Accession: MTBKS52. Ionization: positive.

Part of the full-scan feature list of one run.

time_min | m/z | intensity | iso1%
11.60 | 505.259 | 6.1e0 | -
11.61 | 336.263 | 1.0e1 | -
11.61 | 114.075 | 6.1e0 | -
11.61 | 102.015 | 4.1e0 | -
11.62 | 113.015 | 2.2e1 | -
11.62 | 149.020 | 5.1e0 | -
11.62 | 109.976 | 3.0e0 | -
11.62 | 479.049 | 3.0e0 | -
11.63 | 130.968 | 2.7e1 | -
11.63 | 130.005 | 8.1e0 | -
11.63 | 287.631 | 8.1e0 | -
11.64 | 111.518 | 2.8e1 | -
11.64 | 280.232 | 2.3e1 | -
11.64 | 110.519 | 7.9e0 | -
11.64 | 479.294 | 3.6e1 | -
11.64 | 244.873 | 2.0e0 | -
11.65 | 115.965 | 2.3e1 | -
11.65 | 114.966 | 5.1e0 | -
11.65 | 231.951 | 3.0e0 | -
11.66 | 154.960 | 1.1e1 | -
11.66 | 160.974 | 3.0e0 | -
11.66 | 652.225 | 2.0e0 | -
11.67 | 184.984 | 3.4e1 | -
11.67 | 101.008 | 8.1e0 | -
11.67 | 102.130 | 7.1e0 | -
11.67 | 159.954 | 5.1e0 | -
11.68 | 109.022 | 5.1e0 | -
11.68 | 466.126 | 2.0e0 | -
11.69 | 125.971 | 5.8e0 | -
11.70 | 112.516 | 1.5e1 | -
11.70 | 452.248 | 1.1e1 | -
11.70 | 596.291 | 4.1e0 | -
11.71 | 141.958 | 3.3e1 | -
11.71 | 115.969 | 2.4e1 | -
11.71 | 695.647 | 2.0e0 | -
11.72 | 112.959 | 1.1e1 | -
11.72 | 108.959 | 3.0e0 | -
11.72 | 111.672 | 2.0e0 | -
11.72 | 651.284 | 2.0e0 | -
11.73 | 262.867 | 2.0e0 | -
11.74 | 522.288 | 2.5e1 | -
11.74 | 140.995 | 2.1e1 | -
11.74 | 163.990 | 7.1e0 | -
11.74 | 155.986 | 5.1e0 | -
11.74 | 116.970 | 5.1e0 | -
11.74 | 114.016 | 4.1e0 | -
11.75 | 284.923 | 6.1e0 | -
11.75 | 126.979 | 2.0e0 | -
11.75 | 182.972 | 2.3e1 | -
11.75 | 203.171 | 2.0e0 | -
11.75 | 131.532 | 2.0e0 | -
11.76 | 128.953 | 2.9e1 | -
11.76 | 630.493 | 3.0e0 | -
11.77 | 130.011 | 7.1e0 | -
11.78 | 111.857 | 5.1e0 | -
11.79 | 140.998 | 2.0e1 | -
11.79 | 303.225 | 4.1e0 | -
11.79 | 102.506 | 3.0e0 | -
11.80 | 124.953 | 5.1e0 | -
11.80 | 111.638 | 2.0e0 | -
11.81 | 137.962 | 8.1e0 | -
11.82 | 155.975 | 4.4e0 | -
11.83 | 100.014 | 1.0e1 | -
11.83 | 159.971 | 8.1e0 | -
11.83 | 102.030 | 6.1e0 | -
11.83 | 109.018 | 5.1e0 | -
11.84 | 241.887 | 2.4e1 | -
11.84 | 110.935 | 3.0e0 | -
11.85 | 143.963 | 3.6e1 | -
11.85 | 140.994 | 2.0e1 | -
11.85 | 101.004 | 6.1e0 | -
11.85 | 110.524 | 4.7e0 | -
11.86 | 100.010 | 1.4e1 | -
11.86 | 183.965 | 6.1e0 | -
11.86 | 338.351 | 4.1e0 | -
11.86 | 325.155 | 2.0e0 | -
11.86 | 149.953 | 7.7e0 | -
11.87 | 128.954 | 1.9e1 | -
11.87 | 572.429 | 1.7e1 | -
11.87 | 142.964 | 5.2e0 | -
11.88 | 101.070 | 1.1e1 | -
11.88 | 511.377 | 8.1e0 | -
11.88 | 163.981 | 6.1e0 | -
11.88 | 471.158 | 3.0e0 | -
11.89 | 522.279 | 2.0e1 | -
11.89 | 158.003 | 1.5e1 | -
11.89 | 110.515 | 7.1e0 | -
11.89 | 103.951 | 3.0e0 | -
11.90 | 115.965 | 2.8e1 | -
11.90 | 528.415 | 2.5e1 | -
11.90 | 156.968 | 8.1e0 | -
11.90 | 124.954 | 5.1e0 | -
11.90 | 100.955 | 4.6e0 | -
11.90 | 201.982 | 2.0e0 | -
11.91 | 186.959 | 3.3e1 | -
11.91 | 111.928 | 3.0e0 | -
11.91 | 651.181 | 2.0e0 | -
11.92 | 445.313 | 3.4e1 | -
11.92 | 111.520 | 3.3e1 | -
11.92 | 597.286 | 1.5e1 | -
11.92 | 573.435 | 6.1e0 | -
11.93 | 410.345 | 2.6e1 | -
11.93 | 446.311 | 1.2e1 | -
11.93 | 356.154 | 5.1e0 | -
11.93 | 496.528 | 2.0e0 | -
11.94 | 143.958 | 3.1e1 | -
11.94 | 313.238 | 2.1e1 | -
11.94 | 117.961 | 9.1e0 | -
11.95 | 144.995 | 7.1e0 | -
11.95 | 110.960 | 4.1e0 | -
11.95 | 111.842 | 3.1e0 | -
11.95 | 102.119 | 3.0e0 | -
11.96 | 366.318 | 3.9e1 | -
11.96 | 165.985 | 1.4e1 | -
11.96 | 367.331 | 1.0e1 | -
11.96 | 169.982 | 9.1e0 | -
11.96 | 114.015 | 9.1e0 | -
11.96 | 260.885 | 5.1e0 | -
11.97 | 396.338 | 3.8e1 | -
11.97 | 159.965 | 9.1e0 | -
11.97 | 417.227 | 5.1e0 | -
11.97 | 379.306 | 3.7e1 | -
11.97 | 112.960 | 1.0e1 | -
11.98 | 415.298 | 2.5e1 | -
11.98 | 524.306 | 3.0e0 | -
11.99 | 154.973 | 1.9e1 | -
11.99 | 111.978 | 1.5e1 | -
11.99 | 397.330 | 7.1e0 | -
11.99 | 108.021 | 4.1e0 | -
12.00 | 111.521 | 3.2e1 | -
12.00 | 153.967 | 1.0e1 | -
12.00 | 100.959 | 4.1e0 | -
12.01 | 130.967 | 2.2e1 | -
12.01 | 140.991 | 2.2e1 | -
12.01 | 142.990 | 1.3e1 | -
12.01 | 102.089 | 2.0e0 | -
12.02 | 112.517 | 2.7e1 | -
12.02 | 314.248 | 4.1e0 | -
12.03 | 484.382 | 2.6e1 | -
12.03 | 243.882 | 1.8e1 | -
12.03 | 157.999 | 1.2e1 | -
12.03 | 337.268 | 9.1e0 | -
12.03 | 459.330 | 8.1e0 | -
12.03 | 543.440 | 5.1e0 | -
12.03 | 176.962 | 4.1e0 | -
12.04 | 440.356 | 2.9e1 | -
12.04 | 292.261 | 4.1e0 | -
12.04 | 103.958 | 3.0e0 | -
12.05 | 102.507 | 4.1e0 | -
12.06 | 100.013 | 1.1e1 | -
12.06 | 213.887 | 6.1e0 | -
12.06 | 109.022 | 4.1e0 | -
12.07 | 128.954 | 2.6e1 | -
12.07 | 130.008 | 1.0e1 | -
12.08 | 137.960 | 7.6e0 | -
12.08 | 124.962 | 9.1e0 | -
12.08 | 149.957 | 9.1e0 | -
12.08 | 503.365 | 4.1e0 | -
12.09 | 171.992 | 7.1e0 | -
12.09 | 109.967 | 4.1e0 | -
12.10 | 113.017 | 2.3e1 | -
12.10 | 112.960 | 1.1e1 | -
12.10 | 140.963 | 1.0e1 | -
12.10 | 488.338 | 6.1e0 | -
12.11 | 305.262 | 8.1e0 | -
12.11 | 108.963 | 5.1e0 | -
12.12 | 179.001 | 5.1e0 | -
12.13 | 130.965 | 2.0e1 | -
12.13 | 352.304 | 1.3e1 | -
12.13 | 394.362 | 8.1e0 | -
12.13 | 114.014 | 6.1e0 | -
12.13 | 127.968 | 4.1e0 | -
12.13 | 445.312 | 2.3e1 | -
12.13 | 245.863 | 8.1e0 | -
12.13 | 114.971 | 6.9e0 | -
12.13 | 616.476 | 2.0e0 | -
12.13 | 112.156 | 2.0e0 | -
12.14 | 241.889 | 2.8e1 | -
12.14 | 125.964 | 1.0e1 | -
12.14 | 449.267 | 8.1e0 | -
12.14 | 111.806 | 2.0e0 | -
12.15 | 454.283 | 2.7e1 | 38
12.15 | 396.328 | 2.4e1 | -
12.15 | 126.975 | 5.1e0 | -
12.17 | 489.321 | 1.2e1 | -
12.17 | 166.007 | 7.7e0 | -
12.17 | 286.904 | 6.1e0 | -
12.18 | 291.866 | 4.1e0 | -
12.18 | 151.945 | 4.1e0 | -
12.19 | 357.260 | 3.5e1 | -
12.19 | 186.960 | 3.2e1 | -
12.19 | 379.308 | 2.3e1 | -
12.19 | 425.351 | 9.1e0 | -
12.19 | 112.099 | 6.1e0 | -
12.19 | 418.240 | 3.0e0 | -
12.19 | 114.963 | 6.1e0 | -
12.19 | 110.516 | 6.1e0 | -
12.20 | 117.960 | 1.4e1 | -
12.20 | 195.998 | 6.1e0 | -
12.20 | 186.001 | 4.1e0 | -
12.21 | 159.968 | 1.1e1 | -
12.21 | 153.961 | 7.6e0 | -
12.21 | 372.276 | 5.1e0 | -
12.21 | 100.906 | 2.0e0 | -
12.23 | 130.967 | 1.9e1 | -
12.23 | 144.980 | 1.1e1 | -
12.23 | 140.952 | 1.0e1 | -
12.23 | 101.508 | 1.0e1 | -
12.23 | 416.299 | 6.1e0 | -
12.23 | 109.967 | 4.1e0 | -
12.23 | 497.985 | 2.0e0 | -
12.24 | 111.981 | 2.0e1 | -
12.24 | 243.885 | 1.6e1 | -
12.25 | 114.017 | 1.1e1 | -
12.25 | 101.010 | 7.1e0 | -
12.25 | 114.972 | 6.1e0 | -
12.25 | 526.460 | 3.0e0 | -
12.26 | 140.995 | 2.9e1 | -
12.26 | 108.022 | 4.1e0 | -
12.27 | 145.956 | 1.5e1 | -
12.27 | 130.009 | 7.1e0 | -
12.27 | 126.966 | 4.1e0 | -
12.28 | 143.963 | 3.4e1 | -
12.28 | 113.014 | 1.9e1 | -
12.29 | 142.993 | 1.7e1 | -
12.29 | 102.030 | 7.1e0 | -
12.29 | 499.236 | 2.0e0 | -
12.30 | 110.947 | 3.7e0 | -
12.30 | 100.012 | 1.3e1 | -
12.30 | 146.978 | 5.1e0 | -
12.30 | 148.965 | 3.0e0 | -
12.31 | 394.343 | 7.4e0 | -
12.31 | 205.192 | 5.1e0 | -
12.31 | 108.963 | 4.1e0 | -
12.32 | 145.952 | 1.8e1 | -
12.32 | 144.968 | 6.1e0 | -
12.33 | 497.339 | 3.3e1 | -
12.33 | 171.989 | 7.1e0 | -
12.35 | 213.880 | 3.0e0 | -
12.35 | 182.966 | 3.3e1 | -
12.35 | 223.990 | 1.9e1 | -
12.36 | 141.985 | 2.1e1 | -
12.36 | 113.018 | 1.8e1 | -
12.36 | 137.966 | 1.2e1 | -
12.36 | 112.958 | 1.0e1 | -
12.36 | 327.259 | 7.1e0 | -
12.36 | 109.516 | 4.1e0 | -
12.37 | 109.023 | 5.1e0 | -
12.37 | 102.010 | 4.9e0 | -
12.37 | 112.126 | 2.0e0 | -
12.38 | 111.603 | 4.5e0 | -
12.39 | 273.161 | 3.1e0 | -
12.40 | 130.968 | 1.8e1 | -
12.40 | 313.907 | 9.1e0 | -
12.40 | 434.197 | 3.0e0 | -
12.41 | 113.082 | 2.0e0 | -
12.42 | 259.892 | 4.3e0 | -
12.43 | 183.958 | 5.2e0 | -
12.44 | 110.521 | 6.1e0 | -
12.45 | 512.408 | 1.3e1 | -
12.45 | 144.979 | 1.2e1 | -
12.45 | 109.515 | 7.1e0 | -
12.45 | 112.621 | 3.4e0 | -
12.46 | 182.969 | 3.6e1 | -
12.46 | 114.075 | 9.1e0 | -
12.46 | 393.320 | 4.1e0 | -
12.46 | 140.995 | 3.3e1 | -
12.46 | 241.887 | 2.4e1 | -
12.46 | 195.992 | 6.1e0 | -
12.46 | 127.965 | 4.1e0 | -
12.46 | 327.223 | 2.0e0 | -
12.47 | 128.951 | 2.5e1 | -
12.47 | 100.012 | 1.3e1 | -
12.49 | 114.980 | 9.1e0 | -
12.50 | 482.408 | 5.1e0 | -
12.50 | 114.011 | 5.1e0 | -
12.50 | 114.513 | 2.0e0 | -
12.51 | 243.887 | 1.9e1 | -
12.51 | 102.506 | 7.1e0 | -
12.51 | 102.125 | 6.1e0 | -
12.51 | 131.531 | 3.0e0 | -
12.52 | 149.026 | 2.6e1 | -
12.52 | 125.972 | 1.1e1 | -
12.52 | 109.522 | 5.1e0 | -
12.52 | 171.149 | 3.0e0 | -
12.52 | 112.965 | 1.2e1 | -
12.53 | 176.953 | 3.0e0 | -
12.53 | 201.975 | 3.0e0 | -
12.54 | 101.068 | 1.3e1 | -
12.54 | 137.961 | 1.1e1 | -
12.54 | 274.849 | 5.1e0 | -
12.54 | 188.970 | 3.0e0 | -
12.55 | 254.878 | 2.0e0 | -
12.56 | 159.963 | 8.1e0 | -
12.57 | 108.022 | 5.1e0 | -
12.57 | 286.903 | 1.0e1 | -
12.57 | 101.010 | 9.0e0 | -
12.57 | 110.515 | 7.1e0 | -
12.57 | 202.989 | 4.0e0 | -
12.58 | 113.516 | 6.1e0 | -
12.58 | 495.381 | 6.1e0 | -
12.59 | 112.516 | 2.7e1 | -
12.59 | 165.987 | 2.0e1 | -
12.59 | 517.372 | 1.4e1 | -
12.59 | 287.907 | 6.1e0 | -
12.59 | 102.130 | 4.1e0 | -
12.61 | 128.953 | 2.0e1 | -
12.61 | 101.509 | 7.7e0 | -
12.61 | 297.084 | 4.1e0 | -
12.61 | 679.630 | 3.0e0 | -
12.62 | 112.518 | 2.6e1 | -
12.62 | 224.989 | 5.0e0 | -
12.62 | 111.429 | 4.1e0 | -
12.63 | 102.013 | 7.1e0 | -
12.63 | 111.386 | 3.0e0 | -
12.63 | 112.910 | 3.0e0 | -
12.64 | 408.786 | 3.0e0 | -
12.65 | 496.378 | 5.1e0 | -
12.65 | 139.470 | 3.0e0 | -
12.66 | 522.356 | 3.6e1 | -
12.66 | 241.883 | 3.1e1 | -
12.66 | 429.319 | 2.4e1 | -
12.66 | 114.011 | 8.1e0 | -
12.66 | 284.905 | 8.1e0 | -
12.66 | 468.776 | 2.0e0 | -
12.67 | 109.517 | 5.1e0 | -
12.68 | 140.997 | 3.0e1 | -
12.68 | 102.131 | 6.1e0 | -
12.68 | 394.354 | 4.1e0 | -
12.68 | 433.224 | 3.0e0 | -
12.68 | 429.312 | 2.3e1 | -
12.68 | 125.965 | 9.1e0 | -
12.68 | 174.965 | 7.1e0 | -
12.68 | 252.460 | 3.0e0 | -
12.68 | 109.972 | 2.0e0 | -
12.69 | 114.015 | 8.6e0 | -
12.69 | 204.961 | 2.0e0 | -
12.69 | 222.004 | 2.0e0 | -
12.70 | 158.006 | 1.4e1 | -
12.70 | 102.089 | 5.1e0 | -
12.70 | 111.851 | 4.1e0 | -
12.71 | 223.988 | 2.2e1 | -
12.71 | 111.616 | 4.1e0 | -
12.71 | 492.309 | 4.1e0 | -
12.71 | 176.972 | 3.0e0 | -
12.71 | 110.843 | 3.0e0 | -
12.72 | 101.070 | 1.4e1 | -
12.72 | 101.504 | 1.1e1 | -
12.72 | 108.958 | 7.1e0 | -
12.72 | 126.971 | 5.1e0 | -
12.73 | 113.016 | 2.8e1 | -
12.73 | 160.979 | 5.1e0 | -
12.73 | 387.826 | 3.0e0 | -
12.74 | 112.066 | 3.0e0 | -
12.76 | 113.965 | 3.6e1 | -
12.76 | 165.989 | 1.6e1 | -
12.76 | 313.902 | 1.1e1 | -
12.76 | 408.358 | 1.1e1 | -
12.76 | 114.018 | 8.1e0 | -
12.76 | 169.977 | 7.1e0 | -
12.76 | 637.202 | 2.0e0 | -
12.77 | 145.957 | 2.8e1 | -
12.77 | 243.889 | 2.8e1 | -
12.77 | 156.988 | 1.2e1 | -
12.77 | 167.986 | 7.1e0 | -
12.77 | 398.807 | 4.1e0 | -
12.77 | 370.824 | 3.0e0 | -
12.77 | 425.782 | 2.0e0 | -
12.78 | 143.960 | 3.7e1 | -
12.78 | 109.014 | 4.1e0 | -
12.78 | 112.700 | 3.0e0 | -
12.79 | 565.198 | 8.3e0 | -
12.79 | 111.771 | 3.0e0 | -
12.79 | 142.990 | 1.5e1 | -
12.79 | 286.899 | 1.1e1 | -
12.80 | 140.992 | 3.6e1 | -
12.80 | 245.883 | 1.4e1 | -
12.80 | 367.837 | 2.0e0 | -
12.81 | 112.238 | 3.0e0 | -
12.82 | 112.975 | 4.1e0 | -
12.83 | 143.957 | 2.9e1 | -
12.83 | 139.470 | 3.0e0 | -
12.84 | 115.965 | 2.6e1 | -
12.84 | 284.911 | 1.2e1 | -
12.84 | 144.981 | 1.1e1 | -
12.84 | 473.341 | 9.1e0 | -
12.84 | 159.962 | 9.1e0 | -
12.84 | 394.364 | 7.1e0 | -
12.84 | 410.783 | 5.9e0 | -
12.85 | 110.021 | 2.8e1 | -
12.85 | 140.997 | 2.4e1 | -
12.85 | 389.825 | 3.0e0 | -
12.85 | 408.801 | 3.0e0 | -
12.85 | 121.104 | 2.0e0 | -
12.85 | 128.953 | 2.5e1 | -
12.85 | 223.987 | 2.3e1 | -
12.85 | 340.363 | 8.1e0 | -
12.85 | 153.958 | 8.1e0 | -
12.85 | 255.891 | 2.0e0 | -
12.86 | 112.515 | 2.5e1 | -
